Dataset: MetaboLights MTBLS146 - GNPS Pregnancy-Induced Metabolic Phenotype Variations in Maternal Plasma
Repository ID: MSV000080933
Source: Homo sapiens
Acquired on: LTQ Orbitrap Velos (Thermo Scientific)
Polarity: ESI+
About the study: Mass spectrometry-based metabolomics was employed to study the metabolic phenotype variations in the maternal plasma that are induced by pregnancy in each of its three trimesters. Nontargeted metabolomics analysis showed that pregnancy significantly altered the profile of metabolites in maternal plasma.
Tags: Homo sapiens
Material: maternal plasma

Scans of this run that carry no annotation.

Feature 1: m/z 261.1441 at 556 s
244.1707;100 243.1799;35 198.1017;26 229.1140;7 130.1111;6

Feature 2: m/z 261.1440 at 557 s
244.1576;100 243.1694;39 198.0833;27 229.0768;13 215.1477;5 130.1027;4

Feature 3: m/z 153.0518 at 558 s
135.1134;100 121.0345;98 125.0915;58 107.1333;16 95.0978;7 139.1214;5 136.1007;5

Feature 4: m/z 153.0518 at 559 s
121.0333;100 135.1014;79 125.0867;41 111.1249;16 107.1152;13 93.0694;10 139.0863;7 97.0688;7 136.1346;6 109.1341;4

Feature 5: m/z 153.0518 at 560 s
121.0502;100 135.0633;86 125.0722;53 107.0529;16 111.0915;16 139.0648;9 109.1259;7 136.1064;6 97.0805;5 110.1160;4

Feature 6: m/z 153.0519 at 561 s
121.1040;100 135.1035;79 125.1265;46 111.1348;13 93.1122;12 109.1263;6 136.1519;5 97.1339;5 139.1859;4

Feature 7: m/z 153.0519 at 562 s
121.0927;100 135.0853;81 125.0475;50 107.1327;13 93.0917;11 139.1181;7 97.1253;6 110.1208;5 136.1310;4 95.1317;4

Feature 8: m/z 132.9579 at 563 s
89.0118;100 101.0491;45 105.1057;18

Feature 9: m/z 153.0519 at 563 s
121.0412;100 135.0542;76 125.0700;45 111.0670;24 107.0921;16 93.1138;10 139.0845;10 109.0594;9 95.1330;6 110.0907;6 136.0329;4

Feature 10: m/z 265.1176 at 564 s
247.2199;100 147.1682;14 219.2026;11 136.1685;7

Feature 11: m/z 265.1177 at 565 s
247.2143;100 147.1164;12 219.1309;11 136.1125;6

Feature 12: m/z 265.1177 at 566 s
247.1891;100 129.1721;28 147.1058;12 219.1038;9 136.1092;6

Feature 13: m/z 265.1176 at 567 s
247.2831;100 147.1455;12 219.2061;10 136.1823;5

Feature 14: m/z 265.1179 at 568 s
130.1237;100 247.2097;70 129.1594;19 147.1221;8 219.1500;7 237.0963;5

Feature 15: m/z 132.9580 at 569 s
88.9371;100 101.0299;49 105.0465;19 87.0381;14 86.1099;8 88.0258;6

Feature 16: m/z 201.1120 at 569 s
183.1052;100 129.0855;82 111.0846;22 169.0380;8 147.0832;6 155.0823;5

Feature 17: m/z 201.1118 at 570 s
183.1312;100 129.0870;75 111.1155;25 169.0621;9 147.0965;6 173.1059;6 155.0863;5 157.1194;4

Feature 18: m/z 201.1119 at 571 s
183.0933;100 129.0736;81 111.1035;26 169.0389;8 147.0485;7 173.1106;4 155.0298;4

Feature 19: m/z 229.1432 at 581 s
211.1688;100 147.0916;43 129.1040;38 193.1066;9 111.1236;5 197.0366;5 83.1138;5

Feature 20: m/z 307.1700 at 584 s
275.1428;100 289.2564;35 263.1542;14 248.1589;13 257.2757;9 247.3035;8 261.2215;7 151.1573;6 249.2473;5 165.1981;5 271.2544;4 279.2841;4 288.2834;4

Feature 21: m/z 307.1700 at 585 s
275.1428;100 289.2845;35 263.2029;20 248.1679;14 261.2510;8 237.2089;6 177.1731;5 288.3020;4

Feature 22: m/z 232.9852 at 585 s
153.0562;100 215.0215;64 189.1162;17 169.0342;15 187.0921;11 201.1266;6

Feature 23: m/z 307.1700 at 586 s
275.1267;100 289.2173;33 263.1327;31 248.1359;11 247.2275;9 257.2324;6 261.2695;5 288.3430;5 287.1072;5 279.2259;4 165.1714;4 237.2208;4

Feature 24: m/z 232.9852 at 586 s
153.0327;100 215.0405;50 189.0891;17 168.9855;13 187.0625;10 201.1114;7 214.1005;5

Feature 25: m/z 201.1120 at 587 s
183.0723;100 129.0544;88 111.0936;28 169.1100;8 173.0658;7 147.0789;7 185.0718;4 101.1196;4

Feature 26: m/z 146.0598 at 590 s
128.1180;100 118.0864;24 129.0684;18 100.1303;16 114.9774;12 114.0258;12 105.0411;10 117.0239;8

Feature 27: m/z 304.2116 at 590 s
245.1726;100 145.0853;93 227.1912;73 125.1352;40 143.1348;23 103.1052;12 144.1395;10 286.2194;4

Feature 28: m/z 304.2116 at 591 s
245.1844;100 145.0677;85 227.1490;66 125.1402;36 143.1252;20 103.0633;10 144.1353;8 286.2180;6

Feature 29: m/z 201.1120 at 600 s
183.1082;100 129.0667;81 111.0978;24 173.0933;10 169.0630;9 159.1024;9 155.1027;6 147.0924;6

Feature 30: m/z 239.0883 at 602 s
131.1488;100 206.9843;61 221.1101;35 182.1555;13 211.0567;11 195.0823;10 193.0372;8 183.0279;8 133.0653;7 179.1572;6 192.1061;6 197.0761;6 112.1004;6 220.1987;5

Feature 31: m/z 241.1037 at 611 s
209.0232;100 223.1447;93 213.0182;39 226.2124;23 131.1568;22 195.0038;19 181.1065;18 132.1121;15 225.2412;13 205.1297;13 198.1241;13 155.0663;12 197.0240;11 199.1689;11 222.1539;10 180.0335;8 185.2146;8 157.0563;8

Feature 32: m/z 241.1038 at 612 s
223.0988;100 209.0996;92 180.0802;50 181.0730;42 222.0930;42 197.1318;35 195.1404;28 213.0412;28 194.1404;21 179.1317;20 199.0693;12 211.0788;11 226.1003;10 205.0502;10 155.0522;10 198.1370;9 225.1857;8 152.0764;7

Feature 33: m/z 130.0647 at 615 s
84.0609;100 74.1023;89 86.9849;38 102.0837;36 98.0314;16 86.0307;12 85.0927;11 99.0008;8 100.0524;4

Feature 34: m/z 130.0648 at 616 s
84.0671;100 87.0227;35 112.1251;32 103.1032;17 86.0081;16 98.1236;14 85.0692;11 113.0792;10 70.0330;9 101.0547;7 100.1275;6 99.1271;6

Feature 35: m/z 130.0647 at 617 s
84.1109;100 74.0266;90 86.9611;60 102.0925;58 112.1477;53 113.1361;33 99.1149;15 85.1150;13 101.0739;10 100.1195;10

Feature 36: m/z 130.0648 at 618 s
84.0322;100 74.0439;88 86.9791;44 112.1114;26 103.1242;16 86.0648;12 85.0257;11 98.1373;10 99.0679;9 101.1307;6 88.0808;5

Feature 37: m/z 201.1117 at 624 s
183.1285;100 129.0881;83 111.1258;26 169.0860;6 147.0991;6 173.1771;5

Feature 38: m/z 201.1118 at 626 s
183.1395;100 129.0659;90 111.0879;27 147.0795;7 173.1238;6 169.0902;5 145.1279;4 101.1348;4

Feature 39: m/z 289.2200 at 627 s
230.1826;100 229.2237;62 85.0589;42 127.1326;15 86.0653;11 128.1396;10

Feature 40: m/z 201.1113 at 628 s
183.1042;100 129.0604;91 111.1503;26 173.1077;7 147.0433;7 169.1106;7 145.1583;4

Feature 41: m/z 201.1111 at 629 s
183.0986;100 129.0736;86 111.0897;25 173.1215;7 147.1537;6 169.0797;5

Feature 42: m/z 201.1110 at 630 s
183.0949;100 129.0853;97 111.0862;31 173.1519;7 147.0309;6 169.0808;6 145.1325;5 165.1242;4

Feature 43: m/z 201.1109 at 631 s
183.1131;100 129.0574;81 111.0966;25 173.0731;9 169.1503;6 147.1586;6 165.1541;4

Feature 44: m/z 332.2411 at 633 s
255.2505;100 273.2283;96 145.0587;91 153.1371;63 171.1334;21 135.1375;20 315.2511;13 144.1203;11 103.0771;8 314.2607;7

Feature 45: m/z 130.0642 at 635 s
84.1007;100 87.0750;36 102.1056;30 112.1042;20 86.1154;18 98.1107;13 88.1041;13 99.1108;9

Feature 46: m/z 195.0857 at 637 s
163.0504;100 177.0779;68 138.0662;48 135.1425;26 149.1011;21 139.1838;16 151.1758;14 167.1593;13 165.0586;10 121.0657;10 159.1520;9 137.1449;8 150.1471;6 89.1166;5 107.1439;5 166.1442;4

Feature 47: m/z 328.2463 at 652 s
269.2302;100 167.1514;13 149.1315;11

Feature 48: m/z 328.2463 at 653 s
269.2172;100 167.1049;16 149.1241;12

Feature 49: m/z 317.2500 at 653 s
257.2563;100 258.2635;35 155.1835;19 156.1611;5

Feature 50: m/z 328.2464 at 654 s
269.1754;100 167.1591;15 149.1489;13

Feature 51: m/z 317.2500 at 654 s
257.2517;100 258.2341;44 155.1454;22 156.1515;7

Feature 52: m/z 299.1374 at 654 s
271.1920;100 284.1850;27 240.1702;19 282.1813;17 257.1977;17 239.1597;17 254.1902;17 255.2222;17 226.1544;12 272.2649;11 281.2001;9 256.2033;8 225.1449;7 238.1489;7 212.1224;6 211.1291;5 253.2197;5 198.0764;5

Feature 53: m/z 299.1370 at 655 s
271.2744;100 284.2128;27 240.1883;23 257.2056;19 255.2385;19 239.1859;18 254.2083;17 282.1913;15 226.1590;15 272.2482;13 281.2602;11 212.1739;8 256.2317;8 225.1464;7 198.1319;6 238.1867;6 253.2768;5 211.1568;5

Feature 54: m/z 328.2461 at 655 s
269.2396;100 167.1180;16 149.1208;10

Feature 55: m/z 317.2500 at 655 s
257.2766;100 258.2556;64 155.1551;20 156.1662;9

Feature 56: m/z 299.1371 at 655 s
271.2119;100 240.1998;27 284.2014;26 257.2168;21 255.2230;21 239.2005;21 226.1454;18 282.2177;16 254.2163;15 272.2155;14 281.2458;12 212.1677;9 256.2422;9 225.1615;8 253.2212;7 198.1145;7 238.1834;7 227.1835;6

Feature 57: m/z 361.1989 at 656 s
343.3008;100 163.0922;59 325.2585;36 301.2657;29 283.2413;27 307.2549;26 267.1883;25 313.2484;20 285.2228;19 265.2050;17 299.2057;16 279.3216;13 297.2680;13 295.2334;11 241.1685;11 329.2618;10 145.1373;9 239.1702;9

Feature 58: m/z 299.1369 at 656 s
271.2329;100 240.1865;26 284.1901;25 239.2006;24 257.2067;24 255.2370;22 226.1533;19 272.2225;16 282.2026;14 254.2177;13 281.2528;13 256.2386;10 212.1646;9 225.1688;9 227.1939;9 238.2051;8 211.1541;8 198.1313;7

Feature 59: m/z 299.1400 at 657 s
271.2519;100 240.1880;29 284.2088;27 255.2280;27 257.2165;26 239.2024;24 281.2581;21 226.1531;21 282.2030;20 272.2006;16 254.2196;14 225.1692;11 227.1743;11 212.1549;10 256.2156;10 253.2352;9 198.1824;7 238.1787;7

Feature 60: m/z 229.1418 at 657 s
211.1533;100 147.0774;39 129.1023;38 197.0917;11 187.1125;10 193.1375;10 201.1549;7 183.1967;7 169.1308;7 214.0251;5 212.2347;5 173.1631;4

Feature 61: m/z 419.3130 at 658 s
275.1656;100 127.1604;42 293.2233;37 401.3850;22 149.0410;19 266.2235;11 391.3432;8 402.2867;7 387.3776;6 375.2801;5

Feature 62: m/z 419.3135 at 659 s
275.1741;100 293.2326;45 127.1554;34 401.3576;24 149.0434;24 266.1888;11 387.3046;8 391.2772;6 375.2112;5 402.2913;5 374.3197;4

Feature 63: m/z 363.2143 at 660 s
327.3021;100 309.3057;65 345.2622;54 267.2739;29 297.2776;23 291.2775;17 281.2893;17 269.2990;16 121.1456;11 249.2706;10 251.2655;8 279.2593;8 241.2574;8 315.2967;8 299.2901;6 223.2198;6 225.2368;5 263.2690;5

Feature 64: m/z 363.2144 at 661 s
327.3252;100 309.2847;63 345.3155;57 267.2543;27 297.3012;23 281.2847;16 291.2709;15 269.2400;13 121.1247;11 249.2362;9 315.2597;9 241.2104;8 279.2652;8 251.2544;8 285.2809;6 225.2257;6 299.2857;6 263.2595;5

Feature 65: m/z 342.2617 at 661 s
283.2661;100 181.1368;31 163.1680;26

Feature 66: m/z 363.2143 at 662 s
327.2818;100 309.2735;62 345.2927;54 267.2693;29 297.2602;20 291.2888;17 281.2719;17 269.2561;14 121.0737;12 241.2232;9 249.2542;8 251.2299;8 279.2698;8 315.2852;7 223.1534;7 299.3228;7 225.1819;5 263.2301;5

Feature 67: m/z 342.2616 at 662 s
283.2289;100 181.1351;31 163.1488;27

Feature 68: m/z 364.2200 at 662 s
328.2805;100 310.2929;63 346.2922;61 268.2429;27 298.2974;23 282.2455;15 292.2452;15 270.2724;13 121.1080;9 280.2878;8 252.2416;7 316.3133;7 327.3368;7 242.2766;6 250.2137;6 224.1927;5 264.2602;5 345.3306;5

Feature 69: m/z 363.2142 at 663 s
327.2588;100 309.2661;60 345.2786;56 267.2387;29 297.2569;22 269.2189;18 291.2542;16 281.2379;15 121.0535;11 241.1766;9 249.1889;9 279.2120;9 223.2447;7 315.2862;7 251.1639;7 299.3017;6 285.2421;6 239.1956;5

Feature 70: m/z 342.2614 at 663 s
283.2758;100 181.1621;32 163.1538;26

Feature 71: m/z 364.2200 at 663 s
328.3191;100 346.3301;62 310.2835;53 268.2542;26 292.2508;19 298.2897;18 282.2951;14 270.2858;12 280.2454;8 252.2450;8 250.2312;7 300.2998;6 316.3149;6 121.1147;6 327.3352;5 267.2693;5 242.2073;5 226.1752;4

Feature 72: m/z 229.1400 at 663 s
211.1253;100 146.9840;49 128.9959;36 193.1070;14 187.1721;10 111.0482;9 197.1454;8 201.0724;6 183.1523;5 194.1360;5

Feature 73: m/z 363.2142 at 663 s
327.3128;100 309.2684;66 345.3132;56 267.2884;31 297.3065;23 291.2776;17 281.2827;17 121.1104;13 269.2357;12 279.2391;10 241.2188;8 315.2702;7 249.2430;7 251.1849;7 223.2020;6 299.2933;6 239.2224;5 285.2613;5

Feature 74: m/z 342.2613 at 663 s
283.3181;100 181.1969;28 163.1638;24
